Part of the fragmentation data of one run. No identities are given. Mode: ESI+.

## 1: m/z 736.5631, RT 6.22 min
|mz|int|
|---:|---:|
|264.267|1|
|294.283|1|
|469.795|1|
|469.812|1|
|516.516|6|
|517.519|1|
|534.520|7|
|535.515|1|
|696.435|1|
|696.468|1|
|707.025|7|
|707.529|3|
|734.220|1|
|734.714|1|
|736.562|100|

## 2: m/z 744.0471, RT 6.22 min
|mz|int|
|---:|---:|
|86.103|1|
|264.271|2|
|294.277|1|
|468.288|2|
|477.294|8|
|477.787|2|
|516.490|1|
|516.516|5|
|532.278|1|
|534.516|7|
|535.525|1|
|559.529|1|
|684.505|3|
|711.435|2|
|711.460|2|
|714.508|2|
|714.526|2|
|735.048|1|
|739.553|1|
|741.673|1|
|742.177|1|
|744.050|100|

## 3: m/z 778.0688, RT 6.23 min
|mz|int|
|---:|---:|
|184.074|17|
|185.075|5|
|186.077|2|
|458.236|2|
|556.497|3|
|666.449|1|
|680.472|1|
|680.499|3|
|681.501|3|
|696.481|1|
|717.623|1|
|718.515|2|
|718.595|11|
|719.592|100|
|720.598|18|
|739.569|16|
|740.573|12|
|741.596|1|
|747.546|6|
|748.053|14|
|748.553|4|
|778.063|41|

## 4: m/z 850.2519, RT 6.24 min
|mz|int|
|---:|---:|
|221.083|1|
|223.062|2|
|266.998|2|
|281.051|5|
|297.081|2|
|341.018|6|
|355.069|25|
|371.100|22|
|415.037|1|
|429.088|9|
|445.119|14|
|463.125|1|
|503.107|4|
|519.138|3|
|577.128|2|
|593.156|1|
|739.567|1|
|740.589|1|
|799.193|1|
|815.215|12|
|847.572|1|
|850.247|100|

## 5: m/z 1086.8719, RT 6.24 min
|mz|int|
|---:|---:|
|184.073|10|
|556.506|2|
|680.499|8|
|681.496|1|
|717.586|100|
|718.590|13|
|739.568|61|
|740.572|10|
|1086.865|36|

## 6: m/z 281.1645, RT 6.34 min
|mz|int|
|---:|---:|
|57.072|1|
|93.034|2|
|94.035|2|
|121.028|3|
|122.032|4|
|123.035|3|
|149.024|62|
|150.027|89|
|151.029|100|
|198.051|1|
|205.083|3|
|206.092|9|
|207.093|20|
|239.140|1|
|281.165|30|

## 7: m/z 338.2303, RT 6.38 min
|mz|int|
|---:|---:|
|59.063|100|
|59.089|2|
|60.066|18|
|60.083|19|
|86.096|1|
|88.110|2|
|97.102|3|
|149.022|6|
|196.147|1|
|201.050|1|
|219.019|2|
|226.211|1|
|233.155|1|
|277.960|2|
|279.164|3|
|303.304|2|
|321.196|2|
|321.301|3|

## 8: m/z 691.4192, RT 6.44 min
|mz|int|
|---:|---:|
|301.142|32|
|413.266|100|
|691.418|33|

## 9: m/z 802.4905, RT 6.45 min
|mz|int|
|---:|---:|
|223.970|2|
|445.203|13|
|463.212|2|
|532.235|20|
|579.533|1|
|715.455|52|
|742.574|1|
|802.491|100|

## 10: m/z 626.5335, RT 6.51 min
|mz|int|
|---:|---:|
|121.102|2|
|139.115|2|
|165.130|2|
|179.147|2|
|185.118|4|
|197.152|2|
|199.133|2|
|217.142|3|
|225.152|3|
|259.210|2|
|277.213|27|
|291.228|2|
|295.226|43|
|309.242|56|
|327.254|41|
|348.321|2|
|579.538|6|
|591.479|3|
|591.497|9|
|608.520|2|
|609.511|100|
|626.535|87|

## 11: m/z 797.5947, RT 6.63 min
|mz|int|
|---:|---:|
|579.534|16|
|580.536|28|
|581.541|100|
|780.564|27|
|797.591|26|

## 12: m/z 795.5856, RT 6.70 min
|mz|int|
|---:|---:|
|579.533|100|
|778.553|21|
|795.583|18|

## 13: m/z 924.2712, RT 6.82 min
|mz|int|
|---:|---:|
|221.085|1|
|223.063|1|
|266.998|1|
|281.051|3|
|297.082|1|
|341.017|4|
|355.068|18|
|371.100|20|
|415.037|1|
|429.089|15|
|445.119|11|
|503.106|3|
|519.141|3|
|577.122|1|
|651.145|1|
|889.228|11|
|924.267|100|

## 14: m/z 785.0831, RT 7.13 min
|mz|int|
|---:|---:|
|146.981|18|
|579.530|21|
|580.535|23|
|601.514|42|
|602.517|54|
|725.506|66|
|726.510|100|
|783.077|5|
|785.080|56|

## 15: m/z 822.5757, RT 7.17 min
|mz|int|
|---:|---:|
|184.074|7|
|185.074|2|
|579.526|2|
|725.519|1|
|763.601|13|
|764.605|100|
|784.582|5|
|822.572|8|

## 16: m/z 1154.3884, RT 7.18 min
|mz|int|
|---:|---:|
|184.074|4|
|579.532|5|
|601.535|2|
|725.508|6|
|760.193|2|
|762.596|98|
|763.566|1|
|763.602|8|
|764.602|2|
|784.578|100|
|785.585|9|
|785.612|2|
|1154.374|56|

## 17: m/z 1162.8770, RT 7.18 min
|mz|int|
|---:|---:|
|59.062|1|
|492.357|1|
|534.514|2|
|534.533|1|
|535.522|1|
|552.540|2|
|610.585|46|
|611.588|52|
|762.590|1|
|762.607|1|
|782.069|1|
|782.097|1|
|784.589|1|
|785.578|1|
|1070.789|1|
|1071.802|1|
|1159.122|1|
|1159.169|1|
|1162.866|100|

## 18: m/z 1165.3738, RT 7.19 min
|mz|int|
|---:|---:|
|601.510|2|
|725.509|7|
|784.581|100|
|785.584|10|
|1165.375|86|

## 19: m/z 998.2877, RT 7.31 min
|mz|int|
|---:|---:|
|221.084|1|
|223.063|1|
|267.001|1|
|281.051|4|
|297.083|1|
|341.019|3|
|355.071|12|
|371.101|16|
|415.037|1|
|429.089|11|
|445.121|10|
|503.106|5|
|519.136|2|
|579.535|3|
|720.552|5|
|725.161|1|
|947.229|1|
|963.252|10|
|998.288|100|

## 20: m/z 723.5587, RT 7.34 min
|mz|int|
|---:|---:|
|579.539|2|
|580.537|27|
|581.540|19|
|582.544|96|
|723.563|100|

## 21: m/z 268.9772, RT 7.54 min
|mz|int|
|---:|---:|
|64.931|1|
|101.014|2|
|104.993|5|
|135.122|3|
|143.151|1|
|144.157|1|
|159.119|2|
|164.951|6|
|166.951|70|
|184.960|4|
|184.972|1|
|186.996|8|
|194.958|5|
|209.129|1|
|210.167|3|
|251.151|2|
|251.193|3|
|251.204|1|
|251.966|2|
|252.153|3|
|252.200|2|
|268.977|100|

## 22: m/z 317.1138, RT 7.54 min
|mz|int|
|---:|---:|
|59.066|1|
|88.114|2|
|102.092|2|
|128.954|5|
|144.922|1|
|210.987|3|
|229.990|1|
|254.982|1|
|256.963|15|
|257.253|2|
|257.973|1|
|258.237|1|
|258.256|1|
|270.971|1|
|274.974|1|
|282.253|1|
|298.954|2|
|299.167|1|
|300.179|2|
|300.217|1|
|300.283|1|
|317.115|100|

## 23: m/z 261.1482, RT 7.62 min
|mz|int|
|---:|---:|
|57.073|6|
|98.975|100|
|99.982|28|
|139.997|13|
|140.006|4|
|141.001|9|
|159.993|10|
|160.005|10|
|160.043|19|
|177.044|15|
|244.127|9|

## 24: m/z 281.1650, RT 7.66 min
|mz|int|
|---:|---:|
|65.040|1|
|121.028|4|
|122.033|3|
|123.033|4|
|149.023|60|
|150.026|84|
|151.029|100|
|205.086|4|
|206.090|9|
|207.091|20|
|281.165|25|

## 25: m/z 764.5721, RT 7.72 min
|mz|int|
|---:|---:|
|101.108|1|
|102.128|10|
|253.250|1|
|327.289|1|
|340.281|1|
|551.325|1|
|577.696|1|
|579.534|57|
|607.393|2|
|663.453|6|
|764.564|100|

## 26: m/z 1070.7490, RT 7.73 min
|mz|int|
|---:|---:|
|495.268|1|
|551.324|2|
|607.378|3|
|607.401|3|
|663.450|100|
|680.473|32|
|1009.697|1|
|1070.743|15|

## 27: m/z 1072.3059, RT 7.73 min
|mz|int|
|---:|---:|
|221.084|1|
|223.063|1|
|266.998|1|
|281.051|3|
|297.081|1|
|341.016|2|
|355.068|11|
|371.099|12|
|415.037|1|
|429.087|7|
|445.120|9|
|503.105|4|
|519.142|2|
|577.130|2|
|664.455|1|
|665.459|1|
|799.212|1|
|1021.232|1|
|1037.266|10|
|1072.304|100|

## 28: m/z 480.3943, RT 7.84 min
|mz|int|
|---:|---:|
|88.113|80|
|89.117|31|
|90.113|4|
|167.990|8|
|174.127|6|
|297.083|1|
|462.246|12|
|462.424|1|
|463.091|2|
|463.355|9|
|463.384|4|
|463.408|4|
|480.391|100|

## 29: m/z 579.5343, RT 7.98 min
|mz|int|
|---:|---:|
|301.140|100|
|579.529|32|

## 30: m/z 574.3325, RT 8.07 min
|mz|int|
|---:|---:|
|149.022|40|
|205.085|36|
|279.158|100|
|296.186|4|
|574.336|5|

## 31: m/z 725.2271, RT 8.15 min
|mz|int|
|---:|---:|
|59.063|9|
|335.127|20|
|335.169|2|
|335.253|2|
|335.270|1|
|413.268|16|
|424.959|1|
|472.855|1|
|516.951|1|
|577.196|1|
|643.160|3|
|643.538|2|
|646.922|1|
|664.472|2|
|665.420|1|
|665.456|6|
|665.475|2|
|690.515|1|
|706.975|1|
|707.263|1|
|708.676|1|
|725.225|100|

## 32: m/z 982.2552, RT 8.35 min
|mz|int|
|---:|---:|
|223.062|1|
|267.000|1|
|281.051|2|
|297.084|1|
|341.020|3|
|355.070|10|
|371.101|13|
|415.025|1|
|429.087|7|
|445.121|9|
|503.109|2|
|519.139|2|
|595.142|1|
|920.409|1|
|921.805|1|
|921.908|1|
|922.508|1|
|982.255|100|

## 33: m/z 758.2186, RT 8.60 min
|mz|int|
|---:|---:|
|147.065|1|
|207.032|1|
|221.084|3|
|266.999|1|
|281.050|14|
|295.104|1|
|326.966|1|
|341.018|6|
|355.069|4|
|415.037|4|
|429.087|9|
|503.106|12|
|741.192|1|
|755.806|1|
|758.220|100|

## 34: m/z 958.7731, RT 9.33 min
|mz|int|
|---:|---:|
|301.141|28|
|679.614|1|
|680.618|100|
|958.769|27|

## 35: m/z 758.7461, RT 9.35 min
|mz|int|
|---:|---:|
|100.113|14|
|101.113|3|
|102.093|1|
|337.238|5|
|338.243|7|
|339.226|1|
|339.245|3|
|368.240|1|
|398.306|2|
|638.542|1|
|639.623|2|
|640.629|1|
|664.648|1|
|680.621|38|
|696.571|1|
|696.585|1|
|696.622|1|
|697.589|2|
|698.592|28|
|700.494|1|
|716.611|1|
|758.747|100|

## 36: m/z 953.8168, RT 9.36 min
|mz|int|
|---:|---:|
|149.023|4|
|205.086|8|
|279.159|36|
|296.185|3|
|360.353|5|
|640.625|100|
|658.639|5|
|675.663|48|
|846.552|3|
|893.604|1|
|953.816|20|

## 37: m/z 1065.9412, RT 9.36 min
|mz|int|
|---:|---:|
|113.132|2|
|149.024|8|
|167.031|2|
|261.144|2|
|279.161|5|
|360.349|4|
|391.285|100|
|392.293|2|
|408.313|8|
|640.627|69|
|658.621|2|
|658.651|3|
|674.657|2|
|675.665|52|
|1006.466|1|
|1065.944|82|

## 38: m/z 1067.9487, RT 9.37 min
|mz|int|
|---:|---:|
|149.023|15|
|150.030|7|
|261.153|5|
|279.157|5|
|280.161|7|
|391.285|75|
|392.287|100|
|393.288|24|
|409.307|6|
|640.620|26|
|640.640|8|
|641.632|66|
|641.665|11|
|642.615|21|
|642.640|36|
|642.678|5|
|660.651|8|
|675.677|14|
|676.676|42|
|677.650|14|
|677.686|9|
|904.774|5|

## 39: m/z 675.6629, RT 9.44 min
|mz|int|
|---:|---:|
|360.352|15|
|640.628|100|
|658.639|3|
|675.665|13|

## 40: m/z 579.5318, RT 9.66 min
|mz|int|
|---:|---:|
|301.141|100|
|302.147|1|
|579.532|21|

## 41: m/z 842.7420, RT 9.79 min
|mz|int|
|---:|---:|
|223.063|7|
|266.998|5|
|281.049|12|
|282.051|6|
|297.083|6|
|341.018|8|
|355.069|28|
|356.070|13|
|357.068|7|
|371.100|26|
|372.103|12|
|373.099|9|
|429.088|11|
|430.089|6|
|445.123|11|
|446.117|7|
|447.118|5|
|738.444|8|
|765.508|7|
|777.550|4|
|795.546|5|
|842.741|100|

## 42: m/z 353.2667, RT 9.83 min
|mz|int|
|---:|---:|
|74.098|57|
|75.101|15|
|88.112|1|
|127.087|1|
|128.952|1|
|149.028|1|
|195.009|1|
|211.001|1|
|232.920|4|
|232.979|1|
|248.977|1|
|274.855|1|
|292.873|1|
|292.974|5|
|293.065|1|
|353.262|100|

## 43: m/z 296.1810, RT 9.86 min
|mz|int|
|---:|---:|
|121.028|4|
|149.023|100|
|205.086|17|
|279.159|19|

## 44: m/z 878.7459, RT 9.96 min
|mz|int|
|---:|---:|
|223.064|4|
|281.048|13|
|297.082|5|
|341.020|8|
|355.070|30|
|356.074|5|
|371.101|31|
|372.102|8|
|429.088|12|
|430.086|4|
|445.123|12|
|446.122|5|
|503.105|4|
|579.532|6|
|818.499|4|
|818.555|5|
|818.694|6|
|819.441|11|
|827.655|5|
|843.680|8|
|860.720|4|
|878.754|100|

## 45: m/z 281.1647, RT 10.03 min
|mz|int|
|---:|---:|
|93.034|1|
|121.029|4|
|122.032|4|
|123.034|3|
|149.023|58|
|150.026|82|
|151.028|100|
|205.085|4|
|206.089|8|
|207.092|20|
|281.166|26|

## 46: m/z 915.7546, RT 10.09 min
|mz|int|
|---:|---:|
|223.062|3|
|266.998|3|
|281.052|9|
|282.051|2|
|297.080|5|
|341.016|8|
|342.016|1|
|355.069|29|
|356.069|8|
|357.065|1|
|371.102|33|
|372.103|8|
|415.041|1|
|429.090|14|
|430.088|5|
|445.119|15|
|446.119|3|
|503.102|4|
|743.455|1|
|830.495|2|
|855.463|2|
|915.761|100|

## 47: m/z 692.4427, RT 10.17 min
|mz|int|
|---:|---:|
|301.140|30|
|302.144|20|
|413.265|68|
|414.269|100|
|675.708|1|

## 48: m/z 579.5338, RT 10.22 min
|mz|int|
|---:|---:|
|301.141|100|
|302.144|1|
|579.530|16|

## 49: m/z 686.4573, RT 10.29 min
|mz|int|
|---:|---:|
|71.086|1|
|113.133|2|
|149.023|32|
|167.032|8|
|205.086|9|
|261.147|2|
|279.159|39|
|296.186|1|
|296.252|1|
|341.016|1|
|391.283|100|
|408.314|3|
|429.090|2|
|430.081|1|
|431.077|1|
|635.392|2|
|669.420|1|

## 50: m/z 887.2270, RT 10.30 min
|mz|int|
|---:|---:|
|580.829|2|
|581.833|49|
|582.834|100|
|583.840|5|
|612.894|3|
|613.889|24|
|614.892|50|
|615.900|3|
|721.466|2|
|825.469|2|

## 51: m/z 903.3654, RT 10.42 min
|mz|int|
|---:|---:|
|596.856|3|
|597.862|55|
|598.866|100|
|599.870|5|
|612.884|2|
|613.889|28|
|614.893|55|
|615.896|2|

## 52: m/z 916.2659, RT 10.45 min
|mz|int|
|---:|---:|
|609.929|1|
|610.873|17|
|611.878|100|
|612.884|96|
|613.891|54|
|614.894|8|
|913.408|4|

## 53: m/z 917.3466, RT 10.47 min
|mz|int|
|---:|---:|
|610.928|3|
|611.878|26|
|612.883|85|
|613.889|67|
|614.896|20|
|615.898|2|
|914.416|5|
|917.342|100|

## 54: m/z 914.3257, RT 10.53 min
|mz|int|
|---:|---:|
|608.861|8|
|609.865|50|
|610.872|53|
|611.877|45|
|612.884|30|
|613.891|15|
|614.893|2|
|911.408|2|
|914.324|100|

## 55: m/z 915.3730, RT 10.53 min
|mz|int|
|---:|---:|
|608.863|1|
|609.867|19|
|610.871|96|
|611.878|100|
|612.883|78|
|613.890|43|
|614.894|7|
|912.407|4|

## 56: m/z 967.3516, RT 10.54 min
|mz|int|
|---:|---:|
|69.046|7|
|613.901|2|
|863.559|2|
|907.296|4|
|907.332|15|
|907.369|4|
|907.430|1|
|923.296|3|
|923.328|1|
|931.464|2|
|932.779|1|
|967.356|100|

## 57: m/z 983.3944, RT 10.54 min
|mz|int|
|---:|---:|
|88.113|9|
|917.299|1|
|923.306|18|
|923.658|1|
|924.307|8|
|924.357|1|
|925.279|2|
|925.322|6|
|980.106|1|
|980.274|1|
|983.394|100|

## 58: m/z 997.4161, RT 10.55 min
|mz|int|
|---:|---:|
|100.115|1|
|102.127|6|
|611.868|1|
|611.903|3|
|612.875|1|
|612.891|1|
|915.214|3|
|915.260|11|
|916.271|5|
|919.241|4|
|919.299|1|
|937.485|1|
|937.552|3|
|937.677|2|
|939.307|2|
|997.409|100|

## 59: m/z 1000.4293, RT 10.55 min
|mz|int|
|---:|---:|
|100.114|2|
|102.128|5|
|613.887|1|
|614.896|2|
|722.493|1|
|831.555|1|
|851.579|1|
|915.254|2|
|918.279|21|
|919.245|1|
|919.276|1|
|922.302|3|
|939.294|1|
|965.669|1|
|1000.429|100|

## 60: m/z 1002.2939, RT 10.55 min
|mz|int|
|---:|---:|
|101.111|1|
|102.092|2|
|102.128|18|
|103.087|2|
|103.131|1|
|613.897|2|
|917.247|1|
|917.273|2|
|917.325|2|
|920.280|97|
|923.306|1|
|924.314|5|
|925.787|1|
|958.283|1|
|984.301|2|
|1002.287|100|

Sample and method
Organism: Mus musculus
Strain: C57BL/6
Run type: standard
Material: lipid standards
Project: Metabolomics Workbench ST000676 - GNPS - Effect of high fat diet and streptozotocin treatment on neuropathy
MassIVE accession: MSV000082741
